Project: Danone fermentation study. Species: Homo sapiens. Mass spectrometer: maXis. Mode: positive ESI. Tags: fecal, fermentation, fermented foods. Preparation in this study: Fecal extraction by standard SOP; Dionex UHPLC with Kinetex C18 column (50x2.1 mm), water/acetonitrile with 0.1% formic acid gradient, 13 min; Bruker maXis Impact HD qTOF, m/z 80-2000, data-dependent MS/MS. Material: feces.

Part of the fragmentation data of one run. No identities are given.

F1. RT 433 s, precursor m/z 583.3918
81.032:7 87.043:4 89.060:5 97.102:5 117.091:5 133.088:6 154.896:4 165.089:8 169.093:3 175.134:4 177.112:4 215.140:4 224.204:3 233.086:3 233.173:4 251.246:4 266.147:4 273.184:5 302.713:3 345.125:3 365.130:4 415.237:3 465.151:3 466.279:3 466.394:3 485.335:3 496.395:4 502.174:4 521.284:3 563.375:7 572.420:3 572.860:3 580.422:4 581.291:9 581.386:4 583.395:100

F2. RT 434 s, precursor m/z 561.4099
97.099:8 99.081:4 108.087:9 110.035:4 111.118:4 117.090:33 118.101:4 126.056:5 133.097:9 137.109:9 146.113:6 153.866:4 157.122:4 175.136:17 199.167:4 204.152:17 233.080:6 233.181:6 234.176:4 237.109:4 257.029:5 261.130:5 262.195:7 263.228:8 275.124:4 281.307:5 291.212:13 323.241:4 325.195:9 355.227:5 389.173:4 398.370:4 553.357:6 558.382:5 559.295:8 559.388:100

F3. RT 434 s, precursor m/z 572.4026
81.029:31 87.045:10 89.064:11 99.079:18 111.046:11 117.091:100 123.114:12 134.104:11 137.110:16 157.102:47 157.125:11 161.098:10 175.139:19 178.115:12 186.086:14 186.122:51 215.142:25 216.133:14 289.275:11 337.106:65 345.388:11 358.276:11 365.138:18 371.240:11 395.378:13 448.376:11 505.317:11 563.352:19 567.672:11 569.316:11 569.400:26 569.870:14 570.353:11 570.396:24 570.477:13 572.400:19

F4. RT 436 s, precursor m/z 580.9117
81.028:93 101.100:56 109.094:52 117.095:48 127.152:100 132.100:49 150.066:56 157.085:52 161.133:75 163.076:51 175.131:87 206.133:54 213.177:57 215.143:74 234.176:66 235.127:46 240.118:46 242.285:56 255.215:49 273.182:49 301.115:59 325.217:59 331.723:52 349.257:66 372.264:49 389.264:46 416.367:52 448.310:56 500.872:48 506.341:67 575.367:54 578.349:79 579.199:46 579.365:84 580.911:77

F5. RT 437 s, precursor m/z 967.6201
101.099:6 117.090:5 159.122:5 161.090:4 162.107:4 171.122:4 228.792:5 251.123:4 271.156:5 374.087:5 383.266:5 436.234:6 440.323:7 442.300:5 467.288:6 499.375:8 501.387:5 533.373:5 559.227:4 634.459:6 667.346:4 674.637:5 751.021:5 752.708:5 773.178:5 814.533:4 876.613:4 881.551:6 921.619:16 922.604:6 963.651:10 964.655:7 964.691:6 965.580:7 965.656:11 967.621:100

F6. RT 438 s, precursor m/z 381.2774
119.086:5 140.072:5 159.118:4 219.050:3 293.222:6 295.243:4 306.109:4 325.297:5 342.301:5 357.233:6 363.279:5 366.314:4 379.202:4 379.258:9 379.292:3 379.319:4 381.275:100

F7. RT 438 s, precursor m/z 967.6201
87.042:13 119.043:4 127.040:4 241.105:4 281.289:4 317.210:4 344.173:4 347.251:6 363.243:4 367.236:4 425.270:4 452.301:5 458.194:4 461.352:5 471.327:4 477.068:5 493.244:5 497.266:6 511.240:5 511.339:4 513.329:4 537.312:4 541.339:4 603.406:4 632.372:4 651.346:9 706.378:4 921.607:15 950.625:4 951.624:5 963.684:5 964.552:6 964.665:6 965.546:6 965.629:11 967.618:100

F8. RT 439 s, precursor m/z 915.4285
179.068:4 259.031:4 315.098:10 527.241:3 545.257:4 601.312:100 602.316:29 603.321:7

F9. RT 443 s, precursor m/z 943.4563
259.031:4 315.095:13 499.241:5 545.253:3 601.312:100 602.314:27 603.314:9

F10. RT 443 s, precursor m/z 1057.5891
179.067:6 259.034:8 315.099:12 471.172:3 527.235:4 545.248:7 546.245:3 601.313:100 602.315:30 603.313:5 1053.683:3

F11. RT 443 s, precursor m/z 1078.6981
315.098:8 497.365:3 499.243:5 499.373:12 527.233:4 545.239:5 601.211:3 601.310:100 602.313:34 603.313:7

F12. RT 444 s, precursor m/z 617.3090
81.072:4 83.088:5 139.073:8 167.060:4 227.978:4 231.160:4 248.073:4 252.133:4 255.139:6 261.121:4 269.133:9 300.973:4 308.219:4 309.956:4 312.253:7 315.146:4 316.099:5 318.997:4 333.109:4 363.195:4 377.257:5 401.297:10 403.252:5 425.344:4 431.105:7 487.176:12 517.288:4 561.243:7 562.236:5 610.702:5 613.412:7 614.415:34 615.258:5 615.409:7 615.465:8 617.303:100

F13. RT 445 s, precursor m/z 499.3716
109.067:2 141.054:2 147.103:2 174.069:2 175.142:2 189.111:4 203.090:3 203.175:2 205.138:2 213.070:2 237.219:3 240.102:2 247.255:2 275.221:3 281.196:2 290.877:3 309.169:2 331.234:8 347.274:4 371.255:3 378.968:3 380.328:2 381.268:3 413.319:2 414.305:2 421.360:3 457.271:2 461.386:2 465.325:4 479.286:2 482.219:2 496.300:2 496.362:3 497.279:8 497.361:28 499.373:100

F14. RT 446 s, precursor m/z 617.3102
167.070:4 177.030:3 179.067:10 234.187:3 259.035:10 269.138:7 270.144:5 275.026:3 282.240:3 315.100:12 316.099:3 317.172:3 321.098:4 331.091:4 331.955:3 340.213:3 341.224:3 351.147:5 389.193:4 401.240:3 401.291:7 431.101:3 543.230:6 561.242:5 564.087:2 583.397:4 599.429:3 600.432:3 612.372:5 613.421:12 613.912:6 614.343:3 614.426:12 615.437:9 615.500:3 617.307:100

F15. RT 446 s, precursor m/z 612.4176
81.029:3 117.092:7 130.103:3 175.133:7 180.996:4 186.122:5 209.004:3 215.145:5 229.149:4 233.170:5 256.015:3 261.180:3 264.263:3 269.139:8 273.701:6 275.032:3 303.133:3 315.097:6 315.290:3 321.205:3 389.245:4 425.331:3 539.264:5 551.006:3 561.250:2 563.397:3 595.336:9 595.434:3 604.386:3 609.301:3 609.413:5 609.448:4 609.857:3 609.919:5 610.428:6 612.417:100

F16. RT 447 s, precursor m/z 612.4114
81.031:7 99.009:5 115.079:3 117.092:11 133.084:4 175.136:7 179.067:3 186.126:10 244.166:7 269.135:8 273.181:6 313.197:4 315.093:4 331.083:3 331.210:3 427.324:2 595.317:2 596.324:5 599.414:3 601.428:6 601.952:3 609.315:3 609.355:5 609.402:3 609.472:3 610.417:5 610.452:7 612.415:100

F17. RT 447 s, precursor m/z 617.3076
87.044:2 167.068:2 179.067:7 207.102:2 243.153:2 251.118:2 259.031:2 269.137:7 270.137:2 275.032:3 315.095:8 316.099:3 317.170:2 319.111:2 333.104:2 337.101:4 353.222:2 375.047:2 389.173:2 401.289:3 425.236:2 443.305:2 544.228:2 553.411:2 561.247:3 596.468:2 599.436:4 613.406:2 613.925:7 614.431:5 615.244:2 615.416:6 617.306:100

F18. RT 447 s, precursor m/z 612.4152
117.089:4 145.083:2 167.070:2 171.010:2 175.138:4 177.120:2 179.068:3 180.993:4 186.129:3 189.163:2 209.130:2 244.167:6 269.134:2 287.107:2 315.091:2 331.210:2 337.098:3 447.310:2 487.249:2 595.321:3 596.308:2 597.351:2 601.417:4 604.378:2 608.878:3 609.332:8 609.417:3 609.914:7 610.329:4 610.443:3 610.587:2 612.414:100

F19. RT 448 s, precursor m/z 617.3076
97.098:3 161.130:3 177.029:7 179.070:4 192.107:3 259.030:6 269.138:19 275.031:11 288.835:3 289.114:4 315.097:17 323.088:3 331.059:3 331.092:5 337.113:3 357.289:3 374.740:3 376.243:3 389.168:9 390.168:3 405.157:3 484.412:3 487.176:5 517.247:4 520.083:3 543.227:5 560.885:3 561.247:9 599.430:3 613.910:4 613.948:5 614.424:8 615.325:3 615.362:3 615.433:6 617.306:100

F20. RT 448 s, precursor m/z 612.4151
81.033:3 117.090:9 118.092:3 163.057:7 167.065:4 175.129:7 180.990:4 186.121:6 209.055:6 215.147:8 244.170:7 262.066:3 269.133:4 273.181:8 302.216:6 315.095:5 318.170:3 331.096:4 362.179:3 389.179:3 417.224:3 539.268:3 543.234:4 595.320:4 607.768:3 608.873:9 609.330:13 609.381:5 609.442:5 609.877:4 609.933:7 610.355:4 610.433:4 610.471:5 612.414:100

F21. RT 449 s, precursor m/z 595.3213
99.082:9 100.012:10 115.086:10 117.018:10 117.093:13 133.107:10 152.996:11 153.987:10 155.074:11 162.980:24 180.990:41 203.138:10 237.060:11 253.037:11 279.206:10 284.191:9 293.114:14 310.303:9 337.292:12 349.172:10 409.366:10 461.232:13 465.189:11 466.192:9 480.216:14 521.244:17 533.257:38 539.262:11 540.267:12 575.434:10 579.343:12 579.409:9 579.511:10 592.467:10 593.278:100 593.389:10

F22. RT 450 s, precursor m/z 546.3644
117.093:10 151.076:11 169.051:8 177.054:35 179.071:28 195.068:13 205.052:10 207.062:13 213.075:8 221.124:7 223.059:60 225.076:8 241.066:14 242.283:7 251.055:90 252.060:7 265.147:8 266.177:7 269.062:17 279.119:16 297.127:8 307.115:9 325.124:31 337.107:9 381.132:7 381.155:11 381.192:100 382.196:25 425.257:7 449.247:7 455.261:35 456.264:8 529.334:9 529.433:7 543.417:8 546.368:7

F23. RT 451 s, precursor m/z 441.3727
95.086:17 109.099:22 112.094:11 119.082:17 121.103:34 127.150:11 135.119:38 137.095:15 145.102:14 149.132:40 159.119:27 161.101:11 161.136:12 163.147:19 179.144:11 182.105:14 191.180:23 201.166:12 203.180:11 205.195:18 217.191:12 219.175:15 231.215:16 235.162:25 257.188:13 269.214:26 270.239:12 311.264:11 337.290:11 345.268:11 405.353:83 406.357:22 423.365:100 424.369:49 439.288:20 441.375:91

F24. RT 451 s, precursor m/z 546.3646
123.048:6 135.120:7 149.056:6 151.040:6 169.050:33 177.054:64 179.069:20 205.049:19 207.068:16 223.059:62 225.071:8 233.077:6 241.071:10 251.056:97 252.053:9 269.065:19 279.121:7 297.134:12 307.117:19 325.126:64 326.134:16 337.101:6 363.228:6 381.132:7 381.190:100 382.198:20 449.245:8 453.247:7 455.192:9 455.262:41 456.264:9 477.248:21 495.262:10 543.331:7 543.388:31 544.384:27

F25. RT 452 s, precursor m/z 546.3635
123.045:6 149.057:6 151.078:7 177.053:42 179.072:25 180.074:6 195.064:23 205.050:24 207.062:10 208.076:6 223.062:49 224.063:11 225.076:6 233.044:7 237.111:7 241.076:8 251.055:100 269.064:20 270.069:11 279.123:16 307.109:7 325.127:62 381.189:79 382.199:21 383.195:7 399.197:13 449.257:8 451.270:7 453.244:6 455.266:44 456.272:13 477.238:11 543.321:11 543.385:61 544.319:6 544.396:25

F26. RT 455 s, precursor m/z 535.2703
142.011:2 142.025:4 187.133:2 214.913:2 235.124:3 282.279:5 283.283:2 285.008:3 326.180:2 336.227:2 393.205:3 405.214:5 406.204:4 419.185:3 419.228:11 420.221:2 433.202:4 433.234:3 434.212:5 434.245:3 435.251:10 447.214:7 447.249:5 448.221:4 461.232:3 463.283:2 479.260:2 493.337:6 494.328:2 505.225:2 507.277:7 508.261:2 532.360:3 532.386:2 533.367:8 535.271:100

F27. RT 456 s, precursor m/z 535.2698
243.248:1 282.272:2 313.232:3 391.184:1 393.198:3 405.203:5 406.208:5 408.225:2 418.221:1 419.221:4 420.228:3 432.190:2 433.198:3 433.242:3 434.227:4 435.255:8 436.250:3 437.268:2 447.221:10 448.225:1 449.222:2 461.232:3 463.212:1 463.269:3 478.228:1 492.318:2 493.327:2 495.342:2 506.229:2 507.269:4 508.235:3 508.284:3 519.258:1 521.264:2 533.361:4 535.270:100

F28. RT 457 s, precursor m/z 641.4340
95.083:3 117.094:2 133.085:2 135.963:2 139.073:2 151.112:2 175.104:2 186.125:3 232.134:2 255.186:2 272.169:2 273.188:6 279.204:2 325.201:12 326.202:3 337.105:12 338.104:4 352.346:2 358.285:3 389.238:3 447.284:2 489.335:3 597.301:2 597.333:2 627.636:2 630.412:4 637.890:3 638.406:3 638.452:5 638.540:2 638.634:3 638.679:3 638.948:7 639.446:11 639.500:4 641.435:100

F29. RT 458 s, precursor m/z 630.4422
81.030:35 85.099:19 99.081:34 101.069:20 117.090:100 137.111:16 175.135:98 186.122:72 215.140:33 233.177:80 270.712:26 274.240:17 302.206:22 305.167:22 325.188:28 331.224:26 337.100:18 389.255:24 407.273:16 423.312:16 447.292:17 448.311:25 505.335:23 533.373:30 543.228:18 563.381:20 619.400:28 619.908:23 621.408:32 628.362:19

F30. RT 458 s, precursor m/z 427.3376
88.054:3 95.047:3 97.065:3 99.006:3 101.067:5 133.101:7 156.030:5 157.101:3 161.092:3 165.097:4 166.095:4 173.109:4 173.136:3 187.153:6 189.159:3 191.102:3 196.117:3 203.089:5 205.194:3 215.186:7 217.003:6 217.205:4 229.198:4 244.929:3 267.180:3 286.256:3 292.299:4 297.271:4 301.291:3 345.271:5 371.151:3 387.251:3 410.338:5 425.336:7 425.387:9 427.341:100

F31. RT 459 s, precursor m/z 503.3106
117.075:3 137.055:3 145.071:3 151.077:4 155.141:3 161.139:2 164.937:2 171.102:3 177.027:7 189.104:3 206.148:5 215.079:2 217.086:2 227.132:4 243.035:5 273.120:3 299.102:3 304.204:3 309.279:9 313.269:4 314.228:3 321.249:2 331.000:3 352.957:3 373.174:25 422.112:3 429.237:20 430.255:3 431.217:3 481.209:3 483.365:4 500.370:9 501.248:7 501.293:9 501.359:7 503.311:100

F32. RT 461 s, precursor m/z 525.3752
89.064:2 97.103:1 109.099:1 121.108:2 123.066:2 126.098:1 133.079:1 137.131:2 151.074:1 165.106:1 193.164:1 213.159:1 223.055:2 225.110:1 267.168:1 311.286:2 321.117:1 325.126:2 366.252:1 379.140:1 387.312:1 425.252:1 425.733:1 445.395:1 469.377:2 478.256:1 488.355:1 489.361:1 515.937:1 522.278:1 522.426:3 522.599:7 523.358:17 523.435:2 523.601:5 525.378:100

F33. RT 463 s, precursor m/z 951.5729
85.100:3 137.135:2 144.096:3 153.096:2 191.073:3 198.140:2 207.117:2 219.190:3 223.128:2 295.199:3 299.271:3 345.236:2 407.251:3 445.317:3 459.257:2 483.383:4 485.866:3 526.148:3 533.353:2 545.918:3 607.337:3 609.334:5 639.385:3 663.389:3 669.856:3 784.396:3 817.462:2 825.906:3 909.434:3 923.113:2 947.094:3 947.603:6 947.689:3 949.094:3 949.671:3 951.576:100

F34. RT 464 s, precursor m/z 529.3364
89.061:7 99.115:7 121.100:7 123.035:8 151.074:25 153.080:7 155.103:8 195.067:13 197.076:10 201.155:7 215.102:7 223.060:25 227.091:19 227.129:11 233.162:9 251.054:72 252.062:12 266.155:9 269.062:20 271.073:7 283.157:11 284.161:10 325.126:100 326.132:13 353.186:7 381.189:48 382.195:9 399.203:10 411.344:7 491.322:8 509.383:8 513.384:9 526.300:9 526.386:17 526.472:7 527.339:12

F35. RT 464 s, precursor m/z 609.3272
91.074:10 109.105:10 112.042:9 155.067:11 165.091:11 185.189:11 207.061:11 264.263:9 309.292:9 321.130:10 327.163:11 337.211:12 351.308:10 352.284:10 386.194:11 419.221:14 441.327:9 445.314:10 471.331:9 489.342:27 498.201:10 515.350:16 533.354:9 553.263:18 554.256:15 559.399:14 569.348:11 577.368:10 595.411:9 597.394:27 597.881:10 606.364:10 607.366:16 607.409:27 607.459:12 609.324:100

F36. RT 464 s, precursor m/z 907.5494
104.867:3 131.076:2 167.091:2 184.077:2 229.106:3 245.196:2 257.065:3 304.230:2 320.030:2 323.136:2 341.209:3 351.296:2 357.197:2 357.260:2 363.137:3 366.349:2 441.263:3 445.164:2 445.252:2 445.319:4 459.196:2 483.377:4 519.296:2 519.359:2 533.355:3 551.326:3 664.511:2 733.493:3 903.566:2 903.637:3 903.894:3 904.597:3 904.632:2 905.461:4 905.565:5 907.548:100

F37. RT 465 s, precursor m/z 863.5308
99.120:4 143.070:3 183.214:2 207.136:2 210.166:4 218.150:2 223.134:2 227.123:3 257.074:2 274.171:2 288.160:2 299.290:2 357.267:2 366.140:3 409.772:3 414.249:2 423.250:3 445.308:5 459.210:2 533.482:3 547.271:2 551.318:30 552.322:7 623.350:3 651.358:2 689.371:2 717.965:3 859.510:7 860.132:2 860.590:2 860.691:2 860.953:2 861.518:4 861.622:8 861.676:3 863.523:100

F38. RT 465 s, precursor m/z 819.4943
85.098:3 110.890:5 111.085:4 116.075:3 133.086:4 147.125:3 169.022:3 182.068:3 191.079:4 218.140:4 221.136:4 245.146:3 260.192:3 261.102:3 277.214:8 288.948:4 293.213:7 302.998:4 338.118:4 357.260:4 401.285:5 421.245:4 426.376:4 445.319:5 503.233:6 503.329:3 509.333:4 564.380:4 663.459:4 709.380:4 815.594:4 816.125:4 816.561:4 817.032:4 817.504:5 819.498:100

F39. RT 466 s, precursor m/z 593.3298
79.052:3 81.068:3 101.058:12 107.086:4 113.106:3 116.071:3 141.068:5 162.905:3 207.131:3 255.023:3 293.171:3 310.320:6 311.314:4 339.308:3 358.254:3 375.207:3 392.221:3 405.365:3 410.357:3 413.360:4 414.384:6 419.202:3 419.258:3 429.283:3 437.230:3 463.274:4 481.203:6 523.265:3 537.263:15 538.273:6 582.881:3 590.398:5 590.431:4 591.320:6 591.430:6 593.331:100

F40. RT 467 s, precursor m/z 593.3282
115.087:7 119.088:6 158.116:6 171.120:5 183.067:5 203.104:5 205.202:5 212.076:5 213.130:5 218.148:6 224.106:5 225.166:5 244.102:4 251.160:5 257.194:6 265.180:5 279.239:5 285.053:5 305.211:5 309.280:6 310.318:16 314.092:5 371.278:5 404.023:5 421.361:11 423.360:5 529.312:5 537.274:14 575.438:7 579.760:6 590.389:10 590.449:6 590.914:6 591.332:9 591.406:15 593.328:100
